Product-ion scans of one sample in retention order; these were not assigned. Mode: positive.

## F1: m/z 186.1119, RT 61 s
123.991 21.2; 124.991 33.6; 125.990 18.1; 144.989 35.3; 145.987 19.0; 153.958 43.1; 154.992 100.0; 155.954 22.3; 155.992 31.0; 167.940 29.1

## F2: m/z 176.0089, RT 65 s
97.995 15.7; 106.999 26.0; 108.995 8.3; 116.005 100.0; 117.003 14.2; 118.000 8.4; 125.011 26.0; 137.002 25.0; 146.007 58.9; 147.004 14.1

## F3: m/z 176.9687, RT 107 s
97.993 10.7; 99.989 8.2; 101.004 25.2; 107.000 29.9; 109.990 8.4; 116.005 100.0; 125.010 36.2; 137.001 16.7; 146.006 59.1; 147.005 14.9

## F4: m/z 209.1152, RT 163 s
120.080 3.1; 151.074 4.5; 151.105 3.2; 191.105 12.2; 209.114 100.0

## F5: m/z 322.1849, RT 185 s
115.075 29.1; 133.085 22.3; 137.096 15.6; 155.073 16.2; 173.080 27.2; 201.111 13.1; 219.123 30.5; 271.168 17.1; 289.179 100.0; 307.190 17.2

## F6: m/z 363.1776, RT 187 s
111.046 9.3; 155.070 32.5; 173.082 21.8; 217.107 15.2; 319.154 17.7; 325.178 8.3; 345.153 100.0; 346.159 21.4; 361.199 9.4; 363.177 10.9

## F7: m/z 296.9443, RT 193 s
105.069 14.1; 111.026 8.5; 139.021 100.0; 140.025 12.8; 140.920 55.9; 141.016 6.9; 197.128 5.2; 296.944 80.1

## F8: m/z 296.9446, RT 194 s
91.055 6.5; 111.026 6.9; 121.063 4.5; 139.020 100.0; 140.026 20.3; 140.919 40.1; 296.943 52.7

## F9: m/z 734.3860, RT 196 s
149.056 9.0; 205.084 5.8; 258.144 9.4; 319.151 21.2; 365.193 100.0; 366.194 28.0; 367.206 6.1; 392.183 78.2; 393.184 25.0; 413.177 15.2

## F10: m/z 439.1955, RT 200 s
135.081 13.0; 144.104 6.2; 227.142 5.5; 381.158 10.6; 439.194 100.0

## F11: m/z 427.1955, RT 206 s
211.117 3.7; 213.079 5.7; 223.091 5.7; 237.104 6.5; 313.122 8.1; 323.150 4.0; 347.182 12.2; 425.206 5.2; 427.194 100.0

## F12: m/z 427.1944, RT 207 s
173.129 4.3; 195.061 7.3; 213.072 6.4; 227.085 5.5; 237.110 6.4; 245.095 3.9; 257.101 4.4; 313.129 9.7; 323.149 16.6; 427.195 100.0

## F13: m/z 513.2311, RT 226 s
107.048 11.3; 209.078 8.6; 213.073 6.1; 254.097 6.9; 295.114 5.8; 313.124 8.3; 323.144 11.9; 324.152 6.0; 409.191 6.4; 513.231 100.0

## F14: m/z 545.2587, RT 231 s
101.058 8.3; 111.044 16.7; 155.070 52.7; 156.074 11.9; 173.080 65.5; 201.113 10.3; 217.110 11.6; 265.177 14.0; 345.155 10.0; 545.259 100.0

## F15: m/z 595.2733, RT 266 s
227.127 0.9; 365.206 0.7; 369.153 1.5; 395.164 1.2; 396.169 0.9; 423.198 1.4; 449.210 1.1; 523.210 0.8; 550.999 0.7; 595.273 100.0

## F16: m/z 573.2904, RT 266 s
111.044 15.1; 129.057 9.7; 155.071 32.6; 156.072 10.0; 173.081 35.5; 201.113 22.0; 373.187 22.4; 374.188 8.9; 375.194 8.1; 573.291 100.0

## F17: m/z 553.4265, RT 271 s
121.100 7.4; 171.114 5.0; 234.183 5.5; 256.165 14.9; 257.185 8.3; 299.196 13.0; 317.209 100.0; 318.214 36.8; 327.233 5.6; 553.420 32.6

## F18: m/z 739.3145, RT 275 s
173.082 2.4; 341.115 3.6; 409.258 4.2; 739.316 100.0

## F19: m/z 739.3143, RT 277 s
199.101 2.7; 339.186 2.1; 358.152 3.7; 369.151 3.2; 395.162 3.2; 397.182 2.5; 541.228 3.3; 567.242 4.5; 735.412 3.1; 739.315 100.0

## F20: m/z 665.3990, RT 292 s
116.992 5.1; 155.074 5.1; 227.102 20.6; 267.132 10.9; 268.141 22.5; 333.205 10.3; 339.194 7.9; 355.186 100.0; 356.190 14.8; 357.202 17.5

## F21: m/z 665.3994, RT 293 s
187.070 7.4; 227.102 21.9; 228.105 5.8; 267.135 8.5; 268.143 19.4; 269.144 5.3; 285.142 8.5; 355.187 100.0; 356.188 32.4; 357.198 10.4

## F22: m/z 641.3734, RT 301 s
206.128 10.7; 207.100 24.2; 247.131 4.9; 287.161 8.3; 315.192 12.4; 316.197 4.2; 333.205 100.0; 334.207 13.5

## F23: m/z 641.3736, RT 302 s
206.127 5.4; 207.100 13.9; 247.131 52.2; 248.134 6.4; 287.162 5.7; 315.193 16.6; 333.205 100.0; 334.208 17.4

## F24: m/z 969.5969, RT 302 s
251.096 18.5; 269.107 38.9; 287.116 25.8; 331.158 60.6; 349.169 100.0; 350.173 24.8; 367.180 40.2; 368.184 12.5; 543.300 34.9; 623.360 15.5

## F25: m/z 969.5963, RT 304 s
251.095 15.8; 269.107 31.9; 285.101 15.0; 287.117 27.1; 331.158 42.9; 332.160 11.6; 349.169 100.0; 350.173 19.5; 367.179 38.2; 543.298 28.4

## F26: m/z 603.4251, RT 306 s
247.131 4.9; 275.201 5.5; 293.209 100.0; 294.212 18.9; 333.203 13.3

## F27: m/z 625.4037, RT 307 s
293.209 15.5; 313.176 8.1; 315.192 100.0; 316.197 16.2; 317.210 8.3; 333.200 11.6; 355.191 6.4; 357.208 11.2; 622.025 14.5; 623.028 11.0

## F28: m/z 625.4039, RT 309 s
293.212 9.9; 315.193 100.0; 315.234 8.9; 316.195 18.5; 317.209 8.7; 333.199 17.1; 334.204 8.8; 355.186 8.9; 622.030 13.5; 623.032 17.7

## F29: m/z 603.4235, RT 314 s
293.209 100.0; 294.212 24.5; 315.194 4.8; 333.203 13.5; 334.205 4.1; 337.105 4.4

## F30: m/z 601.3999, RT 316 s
293.209 100.0; 294.212 11.8; 315.192 6.1; 333.204 21.1

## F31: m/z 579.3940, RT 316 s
268.109 4.3; 291.194 6.5; 293.209 100.0; 294.212 24.7; 309.205 49.5; 310.207 9.9; 311.170 4.4; 345.193 5.2

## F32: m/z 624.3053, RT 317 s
293.208 34.3; 315.192 64.0; 316.193 19.8; 317.192 8.4; 333.200 9.9; 357.202 18.7; 393.973 8.8; 551.246 8.5; 622.030 58.1; 624.304 100.0

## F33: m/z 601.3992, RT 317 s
129.054 8.3; 201.113 11.0; 275.202 5.8; 291.193 5.9; 293.209 100.0; 294.211 16.9; 315.195 11.0; 333.202 17.0; 367.175 5.3; 401.215 6.1

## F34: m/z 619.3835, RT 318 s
183.099 17.7; 201.112 42.3; 207.101 18.1; 245.936 17.7; 309.202 100.0; 310.209 31.2; 315.195 20.0; 333.203 26.3; 540.005 24.7; 601.318 18.8

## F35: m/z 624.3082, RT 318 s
293.210 21.2; 309.212 5.4; 315.193 37.8; 316.196 9.5; 357.204 8.3; 393.967 4.6; 423.193 4.5; 540.005 11.4; 622.030 30.2; 624.305 100.0

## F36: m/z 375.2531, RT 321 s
131.084 16.9; 159.114 5.7; 173.132 100.0; 174.136 26.3; 175.139 4.7; 185.132 23.4; 186.134 4.6; 255.210 32.6; 256.215 6.1; 293.214 4.6

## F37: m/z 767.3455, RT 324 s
397.174 3.6; 569.260 3.7; 767.347 100.0

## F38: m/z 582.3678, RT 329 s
201.075 10.3; 243.122 14.1; 331.181 10.0; 337.100 15.1; 582.369 100.0

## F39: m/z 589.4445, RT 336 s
121.065 12.3; 183.101 78.7; 184.104 20.9; 277.216 7.3; 293.209 43.7; 294.210 18.8; 317.208 100.0; 318.214 19.6; 319.218 8.3; 361.232 22.0

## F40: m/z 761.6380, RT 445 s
164.106 7.9; 178.120 7.5; 192.135 4.1; 221.177 10.0; 236.165 5.7; 250.176 11.7; 262.175 14.1; 374.305 10.8; 392.313 100.0; 393.317 33.0

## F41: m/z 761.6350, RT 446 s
262.179 48.1; 263.180 12.2; 374.301 6.0; 392.314 100.0; 393.315 19.6

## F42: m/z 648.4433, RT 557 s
200.164 6.4; 398.250 2.7; 475.301 3.5; 628.463 2.4; 648.442 100.0

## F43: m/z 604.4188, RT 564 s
108.079 7.1; 202.170 3.6; 238.145 4.6; 255.144 4.0; 266.167 4.5; 604.418 100.0

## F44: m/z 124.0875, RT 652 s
123.092 27.6; 124.087 100.0

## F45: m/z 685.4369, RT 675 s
685.437 100.0

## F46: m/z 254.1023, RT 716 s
172.098 100.0; 173.101 14.4; 186.113 8.7; 194.079 8.5; 254.102 24.5

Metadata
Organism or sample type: Cyanobacteria
MS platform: maXis
Project: Cyanobacteria Plate 32 33 34
